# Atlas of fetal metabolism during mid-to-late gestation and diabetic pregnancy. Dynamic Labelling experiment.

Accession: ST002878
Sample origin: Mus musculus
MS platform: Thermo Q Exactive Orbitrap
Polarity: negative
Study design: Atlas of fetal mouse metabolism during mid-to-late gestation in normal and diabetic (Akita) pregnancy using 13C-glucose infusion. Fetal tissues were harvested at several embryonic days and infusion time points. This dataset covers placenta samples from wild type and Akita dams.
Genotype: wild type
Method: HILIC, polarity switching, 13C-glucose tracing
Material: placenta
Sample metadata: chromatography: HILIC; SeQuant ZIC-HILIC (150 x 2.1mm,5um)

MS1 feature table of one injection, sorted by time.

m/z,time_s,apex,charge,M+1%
263.0585,174,2.2e4,-,-
272.0179,174,2.0e4,-,-
295.0816,174,1.7e4,-,-
279.1342,174,1.6e4,-,-
187.1156,174,1.6e4,-,-
243.1594,174,1.3e4,-,-
220.0602,174,1.2e4,-,-
160.0424,174,1.2e4,-,-
241.1436,174,1.0e4,-,-
447.9631,174,1.0e4,-,-
180.0323,177,7.1e4,-,-
251.1029,177,5.9e4,-,-
115.9193,177,5.5e4,-,-
113.0343,177,3.5e4,-,-
410.0408,177,2.9e4,-,-
232.1180,177,2.4e4,-,-
380.1849,177,2.0e4,-,-
174.9534,177,2.0e4,-,-
301.1295,177,1.7e4,-,-
250.0357,177,1.6e4,-,-
192.0324,177,1.5e4,-,-
255.0390,177,1.2e4,-,-
228.0503,180,1.4e5,1,17
138.0546,180,1.3e5,1,9
177.0214,180,6.6e4,-,-
169.0162,180,3.9e4,-,-
93.0444,180,3.9e4,-,-
135.0284,180,2.7e4,-,-
231.0603,180,2.5e4,-,-
208.0642,180,2.4e4,-,-
151.0058,180,2.3e4,-,-
147.0648,180,2.3e4,-,-
219.9388,180,1.9e4,-,-
219.0800,180,1.7e4,-,-
238.0749,180,1.6e4,-,-
414.0124,180,1.2e4,-,-
147.0287,180,1.2e4,-,-
409.9785,180,1.2e4,-,-
229.1183,180,1.1e4,-,-
83.0237,184,1.8e5,-,-
187.1076,184,1.5e5,-,-
103.9975,184,1.9e4,-,-
283.0816,184,1.6e4,-,-
277.1185,184,1.4e4,-,-
216.9639,184,1.1e4,-,-
272.1244,184,1.1e4,-,-
202.0169,184,1.1e4,-,-
153.0542,184,9.8e3,-,-
263.0434,187,1.0e5,-,-
128.0161,187,5.8e4,-,-
203.0008,187,5.4e4,-,-
469.0989,187,4.3e4,1,23
158.0267,187,4.1e4,-,-
272.8825,187,3.9e4,-,-
156.0111,187,2.7e4,-,-
210.0432,187,2.5e4,-,-
227.0559,187,2.0e4,-,-
226.0087,187,1.8e4,-,-
277.9306,187,1.7e4,-,-
233.9231,187,1.6e4,-,-
284.0881,187,1.5e4,-,-
281.0884,187,1.4e4,-,-
281.9018,187,1.3e4,-,-
292.8908,187,1.1e4,-,-
139.0751,187,1.1e4,-,-
468.1025,187,1.1e4,-,-
196.9018,187,9.9e3,-,-
214.0704,187,9.9e3,-,-
208.9335,190,1.3e5,-,-
227.0661,190,6.1e4,1,26
224.0119,190,5.1e4,-,-
278.1138,190,4.3e4,-,-
265.0404,190,3.6e4,-,-
267.1455,190,2.8e4,-,-
166.0472,190,2.4e4,-,-
255.0876,190,2.4e4,-,-
288.9083,190,2.2e4,-,-
243.1342,190,1.7e4,-,-
100.0390,190,1.5e4,-,-
169.8326,190,1.4e4,-,-
168.0651,190,1.3e4,-,-
203.0551,190,9.8e3,-,-
246.0564,194,1.5e5,1,10
232.9237,194,1.1e5,-,-
258.1452,194,6.4e4,-,-
210.9305,194,5.2e4,-,-
201.0870,194,2.7e4,-,-
316.8788,194,2.1e4,-,-
328.1673,194,1.7e4,-,-
229.1435,194,1.5e4,-,-
238.0865,194,1.5e4,-,-
209.9333,194,1.3e4,-,-
110.0346,194,1.3e4,-,-
99.0186,194,1.2e4,-,-
360.8867,194,1.1e4,-,-
261.0431,197,1.2e5,1,12
276.9308,197,9.1e4,-,-
136.9900,197,8.3e4,-,-
149.0456,197,4.3e4,-,-
286.9112,197,3.9e4,-,-
